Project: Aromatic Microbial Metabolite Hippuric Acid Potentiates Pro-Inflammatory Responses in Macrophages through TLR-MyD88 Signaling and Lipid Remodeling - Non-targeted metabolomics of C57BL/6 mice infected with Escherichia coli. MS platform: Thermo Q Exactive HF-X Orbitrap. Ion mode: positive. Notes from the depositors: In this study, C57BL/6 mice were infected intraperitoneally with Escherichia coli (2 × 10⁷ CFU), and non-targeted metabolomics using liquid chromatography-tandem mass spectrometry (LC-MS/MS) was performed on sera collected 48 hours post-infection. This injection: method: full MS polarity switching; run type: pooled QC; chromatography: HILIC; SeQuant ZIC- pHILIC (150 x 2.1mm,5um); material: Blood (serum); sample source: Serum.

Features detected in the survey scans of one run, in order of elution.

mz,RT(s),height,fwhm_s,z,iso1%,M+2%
88.0760,121,3.6e6,46,-,-,-
224.1286,121,3.3e6,16,1,15,-
369.3522,121,8.5e5,7,-,-,-
213.0953,121,7.8e5,12,-,-,-
239.1066,121,4.9e5,6,-,-,-
101.0712,121,3.1e5,8,-,-,-
284.2953,121,3.0e5,35,-,-,-
155.1295,121,2.8e5,15,-,-,-
53.0231,122,1.2e6,17,-,-,-
125.1077,122,4.3e5,13,-,-,-
111.0669,122,3.0e5,18,-,-,-
126.0553,122,2.9e5,18,-,-,-
423.1836,122,2.8e5,13,-,-,-
229.1441,122,2.7e5,50,-,-,-
53.0235,123,9.8e5,16,-,-,-
212.1016,123,9.5e5,9,-,-,-
315.1590,123,9.1e5,9,-,-,-
326.3787,123,5.6e5,25,-,-,-
74.0966,123,5.3e5,18,-,-,-
213.0927,123,4.4e5,12,-,-,-
222.1129,123,4.0e5,13,-,-,-
75.0555,123,3.6e5,17,-,-,-
212.0712,123,2.6e5,16,-,-,-
234.0776,124,2.1e6,13,-,-,-
61.0400,124,1.7e6,24,-,-,-
119.0900,124,4.2e5,18,-,-,-
212.0856,124,3.4e5,9,-,-,-
209.1542,124,3.0e5,44,-,-,-
59.0607,125,1.9e6,174,-,-,-
168.0694,125,3.3e5,15,-,-,-
102.0665,125,3.0e5,17,-,-,-
95.0607,125,2.8e5,17,-,-,-
122.0815,126,1.8e6,17,-,-,-
184.0610,126,2.9e5,39,-,-,-
212.1032,127,5.3e5,12,-,-,-
250.0515,127,3.1e5,12,-,-,-
253.1553,130,6.8e5,45,-,-,-
520.3173,131,4.3e5,11,-,-,-
102.1280,131,2.7e5,39,-,-,-
123.0556,132,2.4e6,6,-,-,-
348.2257,132,2.9e5,31,-,-,-
416.2288,136,2.7e5,29,-,-,-
114.0917,140,5.0e6,8,-,-,-
425.7757,140,2.7e5,32,-,-,-
520.3175,141,5.5e5,12,-,-,-
151.1122,143,3.8e5,48,-,-,-
524.3946,143,3.7e5,12,-,-,-
282.2797,143,2.9e5,32,-,-,-
285.2219,143,2.8e5,30,-,-,-
207.1386,143,2.7e5,13,-,-,-
205.0865,144,2.7e5,44,-,-,-
362.7598,145,3.3e5,16,-,-,-
114.0917,146,5.5e6,9,-,-,-
382.2062,146,2.6e5,37,-,-,-
161.0965,147,3.4e5,45,-,-,-
265.1805,147,2.8e5,20,-,-,-
104.1073,149,6.1e6,23,-,-,-
86.0967,149,7.2e5,22,-,-,-
293.1915,149,4.7e5,32,-,-,-
163.0758,150,4.9e5,40,-,-,-
329.0058,150,4.1e5,48,-,-,-
383.2185,150,3.9e5,30,-,-,-
224.0382,150,2.7e5,23,-,-,-
135.1020,151,6.4e6,4,-,-,-
221.1704,151,4.1e6,28,2,26,-
256.8511,151,7.6e5,11,-,-,-
267.1725,151,4.3e5,37,-,-,-
299.0800,151,3.1e5,44,-,-,-
463.1315,151,3.0e5,46,-,-,-
259.1699,151,2.6e5,25,-,-,-
481.2823,152,5.4e5,44,-,-,-
243.1022,152,2.7e5,39,-,-,-
105.1107,153,3.6e5,18,-,-,-
114.0917,154,5.4e6,6,-,-,-
244.1912,154,2.8e5,11,-,-,-
173.1654,155,3.3e5,23,-,-,-
496.2755,155,3.1e5,4,-,-,-
272.1862,156,2.8e6,22,1,17,-
502.3300,156,4.0e5,22,-,-,-
131.1071,156,3.8e5,23,-,-,-
520.3713,156,3.6e5,30,-,-,-
629.1965,156,3.1e5,18,-,-,-
599.3917,156,2.9e5,16,-,-,-
702.2149,156,2.6e5,30,-,-,-
246.2070,158,6.0e6,28,1,16,-
198.0532,158,4.3e6,29,-,-,-
239.1494,158,2.2e6,65,-,-,-
496.3688,158,5.4e5,38,-,-,-
236.1135,158,3.0e5,23,-,-,-
731.6077,158,2.7e5,10,-,-,-
150.1210,158,2.7e5,10,-,-,-
191.1647,158,2.6e5,17,-,-,-
196.1267,159,1.1e6,34,-,-,-
248.2226,159,8.4e5,23,-,-,-
127.0757,159,4.1e5,43,-,-,-
256.1314,159,4.1e5,34,-,-,-
478.3288,159,3.9e5,27,-,-,-
180.1599,159,3.9e5,30,-,-,-
464.2841,159,3.2e5,22,-,-,-
219.1749,159,2.7e5,43,-,-,-
400.2451,159,2.7e5,36,-,-,-
153.0663,160,4.1e6,18,-,-,-
399.2514,160,4.0e5,45,-,-,-
239.1284,160,3.9e5,46,-,-,-
419.7755,160,3.1e5,23,-,-,-
280.1862,160,2.8e5,20,-,-,-
531.3110,160,2.7e5,32,-,-,-
302.1968,161,3.0e6,45,-,-,-
73.0650,161,1.6e6,77,-,-,-
462.2683,161,1.6e6,27,-,-,-
192.0694,161,6.3e5,10,-,-,-
523.3507,161,6.1e5,35,-,-,-
344.2286,161,5.7e5,36,-,-,-
441.3331,161,4.3e5,27,-,-,-
242.1757,161,4.0e5,36,-,-,-
74.0603,161,3.7e5,13,-,-,-
213.1531,161,3.1e5,20,-,-,-
240.1528,161,3.0e5,31,-,-,-
498.2894,162,1.0e6,22,-,-,-
147.0557,162,4.6e5,109,-,-,-
701.5609,162,4.2e5,29,-,-,-
536.0392,162,3.2e5,8,-,-,-
83.0494,162,2.9e5,8,-,-,-
570.3459,163,1.3e6,35,-,-,-
133.0863,163,7.7e5,81,-,-,-
63.1483,163,4.4e5,36,-,-,-
276.1964,163,4.1e5,38,-,-,-
208.1549,163,4.0e5,22,-,-,-
365.2079,163,3.2e5,22,-,-,-
496.2533,163,3.1e5,32,-,-,-
58.1501,163,2.8e5,41,-,-,-
510.3566,164,3.9e6,40,1,24,-
184.0738,164,3.1e6,23,-,-,-
57.8150,164,2.9e6,39,-,-,-
478.2939,164,2.6e6,28,1,28,-
256.1760,164,1.6e6,44,-,-,-
426.3585,164,1.5e6,28,-,-,-
166.1443,164,1.2e6,45,-,-,-
57.9261,164,1.1e6,39,-,-,-
570.3576,164,9.5e5,28,1,49,-
57.9265,164,8.4e5,29,-,-,-
508.3410,164,8.3e5,39,-,-,-
115.0869,164,7.8e5,11,-,-,-
60.4812,164,7.4e5,43,-,-,-
122.0968,164,7.3e5,17,-,-,-
60.4817,164,5.5e5,34,-,-,-
524.3954,164,5.1e5,9,-,-,-
58.3740,164,5.0e5,35,-,-,-
548.3622,164,4.4e5,30,-,-,-
463.2716,164,4.4e5,35,-,-,-
130.3344,164,4.1e5,36,-,-,-
506.3611,164,3.9e5,9,-,-,-
55.1484,165,4.4e6,23,-,-,-
57.8146,165,4.1e6,39,-,-,-
502.2939,165,2.8e6,26,1,39,-
533.3267,165,2.7e6,30,1,34,-
212.1498,165,2.4e6,56,-,-,-
124.0835,165,2.2e6,38,-,-,-
482.3251,165,2.1e6,28,1,25,-
124.0850,165,1.8e6,35,-,-,-
55.2594,165,1.6e6,34,-,-,-
130.0835,165,1.4e6,44,-,-,-
482.3617,165,1.3e6,25,1,31,-
546.3470,165,1.2e6,25,-,-,-
130.0851,165,1.2e6,39,-,-,-
136.1125,165,1.2e6,7,-,-,-
55.2599,165,1.2e6,37,-,-,-
527.3808,165,6.1e5,15,-,-,-
283.1757,165,5.7e5,51,-,-,-
124.3344,165,5.4e5,36,-,-,-
124.3358,165,5.0e5,36,-,-,-
175.0871,165,4.7e5,20,-,-,-
500.2777,165,4.7e5,19,-,-,-
108.0811,165,3.2e5,8,-,-,-
522.3792,165,2.9e5,29,-,-,-
136.0836,165,2.8e5,45,-,-,-
55.1480,166,6.2e6,21,-,-,-
494.3253,166,6.1e6,26,1,24,26
526.2939,166,3.1e6,30,1,33,-
480.2789,166,2.2e6,32,-,-,-
468.3095,166,1.8e6,17,1,35,-
400.3429,166,1.7e6,27,1,27,-
124.0972,166,1.2e6,13,-,-,-
370.2959,166,1.0e6,16,-,-,-
508.3773,166,9.2e5,18,1,25,-
516.3003,166,8.9e5,25,-,-,-
480.3096,166,7.3e5,26,-,-,-
342.2645,166,6.7e5,6,-,-,-
398.3273,166,6.1e5,32,-,-,-
540.3672,166,4.9e5,11,-,-,-
343.2962,166,4.9e5,19,-,-,-
442.3536,166,4.4e5,15,-,-,-
549.3756,166,4.4e5,37,-,-,-
94.0654,166,3.9e5,9,-,-,-
59.0495,166,3.7e5,13,-,-,-
75.3324,166,3.3e5,13,-,-,-
130.3359,166,3.1e5,35,-,-,-
136.0851,166,2.7e5,40,-,-,-
105.0339,168,3.3e6,6,-,-,-
512.3358,168,2.1e6,6,1,28,-
83.0606,168,2.0e6,37,-,-,-
310.1784,168,1.4e6,6,-,-,-
344.2802,168,9.1e5,8,-,-,-
85.0650,168,8.4e5,9,-,-,-
424.3430,168,8.0e5,26,-,-,-
128.1073,168,5.2e5,10,-,-,-
478.3303,168,4.9e5,16,-,-,-
478.3213,168,4.6e5,7,-,-,-
181.0612,168,4.2e5,6,-,-,-
416.3377,168,4.1e5,10,-,-,-
480.3459,168,3.8e5,30,-,-,-
368.2803,168,3.5e5,21,-,-,-
251.1032,169,6.3e6,4,-,-,-
180.0660,169,5.3e6,6,1,7,-
373.2744,169,5.0e6,4,1,24,-
251.0491,169,3.7e6,4,-,-,-
203.1785,169,3.3e6,6,-,-,-
150.0588,169,3.1e6,4,-,-,-
84.0811,169,3.0e6,4,-,-,-
190.0504,169,2.8e6,4,-,-,-
302.2154,169,2.6e6,4,-,-,-
146.0815,169,2.4e6,4,-,-,-
124.0857,169,2.2e6,4,-,-,-
130.0867,169,2.0e6,69,-,-,-
314.2331,169,1.9e6,3,-,-,-
167.1072,169,1.5e6,7,-,-,-
316.2488,169,1.4e6,6,-,-,-
251.1284,169,1.3e6,4,-,-,-
388.3062,169,1.3e6,4,-,-,-
196.0642,169,1.2e6,6,-,-,-
118.0654,169,1.2e6,9,-,-,-
386.2908,169,1.2e6,4,-,-,-
185.0828,169,1.1e6,6,-,-,-
50.7952,169,1.1e6,6,-,-,-
539.0423,169,1.0e6,7,-,-,-
229.1553,169,9.5e5,6,-,-,-
50.7956,169,9.0e5,6,-,-,-
214.1078,169,8.1e5,4,-,-,-
538.0346,169,7.7e5,4,-,-,-
149.0965,169,7.6e5,3,-,-,-
146.1180,169,7.6e5,6,-,-,-
188.1287,169,7.5e5,8,-,-,-
185.1178,169,6.6e5,6,-,-,-
124.0527,169,5.9e5,7,-,-,-
146.0605,169,5.9e5,7,-,-,-
105.0702,169,5.7e5,12,-,-,-
203.0190,169,5.5e5,8,-,-,-
174.0555,169,4.9e5,9,-,-,-
482.1246,169,4.8e5,7,-,-,-
181.0864,169,4.7e5,10,-,-,-
520.2462,169,3.1e5,13,-,-,-
231.0730,170,5.9e6,6,-,-,-
135.0638,170,5.1e6,6,-,-,-
147.0769,170,4.6e6,4,-,-,-
274.1841,170,4.1e6,4,1,18,-
177.0664,170,3.0e6,4,-,-,-
231.1345,170,3.0e6,3,-,-,-
188.0711,170,2.9e6,4,-,-,-
288.2175,170,2.5e6,4,-,-,-
201.1030,170,2.4e6,4,-,-,-
209.1179,170,2.3e6,4,-,-,-
248.0705,170,2.0e6,4,-,-,-
462.1978,170,2.0e6,4,-,-,-
188.0671,170,2.0e6,4,-,-,-
172.0973,170,1.8e6,4,-,-,-
156.0408,170,1.8e6,6,-,-,-
130.0656,170,1.7e6,4,-,-,-
243.1077,170,1.7e6,3,-,-,-
152.0711,170,1.5e6,6,-,-,-
204.1235,170,1.5e6,10,-,-,-
190.0868,170,1.4e6,4,-,-,-
151.0871,170,1.4e6,6,-,-,-
231.0441,170,1.3e6,4,-,-,-
168.0660,170,1.2e6,4,-,-,-
232.1186,170,1.0e6,11,-,-,-
205.0977,170,9.9e5,3,-,-,-
130.0503,170,8.7e5,6,-,-,-
360.2751,170,8.0e5,4,-,-,-
286.2018,170,7.6e5,4,-,-,-
168.0755,170,7.0e5,3,-,-,-
246.1878,170,6.6e5,11,-,-,-
215.1396,170,6.3e5,6,-,-,-
81.0702,170,6.3e5,8,-,-,-
106.0655,170,6.2e5,6,-,-,-
276.2000,170,6.1e5,6,-,-,-
303.2002,170,5.4e5,11,-,-,-
80.0497,170,4.9e5,23,-,-,-
186.1130,170,4.8e5,8,-,-,-
223.1698,170,4.5e5,19,-,-,-
207.1750,170,4.5e5,8,-,-,-
193.1228,170,3.3e5,9,-,-,-
228.1236,170,2.7e5,105,-,-,-
129.0913,170,2.6e5,10,-,-,-
125.0714,171,1.9e6,6,-,-,-
243.0982,171,1.7e6,4,-,-,-
177.0875,171,1.5e6,4,-,-,-
202.1992,171,4.6e5,9,-,-,-
81.0338,171,4.0e5,4,-,-,-
420.3196,171,3.8e5,145,-,-,-
122.0604,171,3.3e5,12,-,-,-
116.0710,172,4.8e6,6,-,-,-
104.1073,172,4.6e6,76,-,-,-
154.0979,172,2.0e6,6,-,-,-
332.2439,172,7.4e5,7,-,-,-
237.1854,172,4.6e5,8,-,-,-
167.0741,172,3.2e5,7,-,-,-
262.1656,172,3.1e5,8,-,-,-
400.2451,172,2.9e5,27,-,-,-
169.0612,173,6.2e6,8,1,7,-
248.1684,173,1.8e6,8,-,-,-
530.2944,173,1.2e6,7,-,-,-
226.1443,173,6.7e5,7,-,-,-
263.1031,173,6.5e5,7,-,-,-
195.0770,173,4.8e5,4,-,-,-
222.0800,173,4.6e5,8,-,-,-
276.1084,173,4.1e5,7,-,-,-
120.0447,173,3.4e5,7,-,-,-
257.1502,173,3.1e5,12,-,-,-
337.2607,173,2.8e5,11,-,-,-
158.0816,174,1.6e6,9,-,-,-
231.1419,174,5.8e5,8,-,-,-
543.0391,174,5.5e5,8,-,-,-
269.1390,174,4.3e5,6,-,-,-
279.1345,174,4.1e5,26,-,-,-
496.3215,175,1.2e6,39,-,-,-
109.0321,175,1.1e6,8,-,-,-
277.1036,175,7.9e5,8,-,-,-
134.0815,175,5.9e5,8,-,-,-
142.0864,175,5.5e5,10,-,-,-
343.2962,175,3.6e5,19,-,-,-
366.1683,177,6.3e5,9,-,-,-
520.3202,177,4.9e5,18,-,-,-
143.1071,177,3.3e5,108,-,-,-
169.1228,177,2.9e5,76,-,-,-
294.1301,177,2.6e5,6,-,-,-
105.1107,177,2.6e5,12,-,-,-
233.0926,178,2.6e6,8,1,12,-
264.2692,178,5.5e5,17,-,-,-
88.0396,178,3.0e5,11,-,-,-
55.1484,179,2.3e6,4,-,-,-
380.2567,179,2.1e6,19,1,18,-
297.1450,179,1.4e6,11,1,19,-
126.0666,179,4.2e5,17,-,-,-
120.0812,179,3.0e5,19,-,-,-
212.1031,180,2.6e6,4,-,-,-
250.0940,180,1.9e6,7,-,-,-
314.3422,180,9.2e5,26,1,26,-
332.1861,180,3.7e5,10,-,-,-
166.0868,180,3.2e5,21,-,-,-
218.1029,180,2.7e5,8,-,-,-
524.3955,180,2.6e5,10,-,-,-
223.1083,180,2.6e5,12,-,-,-
206.0817,181,3.5e6,9,1,10,-
160.0973,181,1.1e6,16,-,-,-
412.2103,181,5.5e5,21,-,-,-
327.0087,181,3.7e5,174,-,-,-
574.3183,181,3.3e5,24,-,-,-
180.1599,181,3.3e5,120,-,-,-
245.1138,181,2.9e5,9,-,-,-
100.0760,182,1.4e6,21,-,-,-
151.0619,182,1.0e6,9,-,-,-
378.2410,182,3.4e5,15,-,-,-
300.7011,182,2.6e5,12,-,-,-
114.0917,183,5.3e6,27,-,-,-
212.1031,183,5.2e6,4,1,11,-
302.1240,183,5.9e5,11,-,-,-
436.1611,183,5.5e5,15,-,-,-
236.1134,183,2.9e5,85,-,-,-
182.0487,183,2.8e5,12,-,-,-
171.1020,183,2.6e5,30,-,-,-
142.0867,184,3.2e6,10,1,7,-
217.1188,184,2.3e6,10,1,12,-
112.0760,184,3.3e5,10,-,-,-
258.1706,184,3.0e5,13,-,-,-
192.0661,185,1.9e6,11,1,11,-
146.0605,185,1.3e6,12,-,-,-
102.0553,185,6.7e5,12,-,-,-
124.0873,185,3.9e5,34,-,-,-
196.0809,189,3.7e5,90,-,-,-
164.0922,189,3.2e5,15,-,-,-
190.1079,190,3.0e6,121,-,-,-
382.2723,190,5.0e5,31,-,-,-
176.0923,190,3.4e5,30,-,-,-
111.0444,190,3.0e5,55,-,-,-
168.1235,191,6.2e6,10,-,-,-
141.1139,191,4.1e6,24,-,-,-
132.0659,191,3.5e6,16,1,6,-
90.0553,191,8.8e5,19,-,-,-
176.0381,191,4.1e5,16,-,-,-
325.3583,191,2.6e5,13,-,-,-
304.2124,192,4.4e5,15,-,-,-
75.0555,193,3.8e5,74,-,-,-
113.0713,193,2.6e5,24,-,-,-
186.0861,194,5.0e6,9,1,4,-
246.1706,194,4.8e6,17,1,13,-
88.0760,194,3.3e6,75,1,5,-
337.1498,194,3.5e5,12,-,-,-
355.1605,194,2.8e5,13,-,-,-
146.9808,196,4.2e5,114,-,-,-
224.0922,197,3.0e6,13,1,15,-
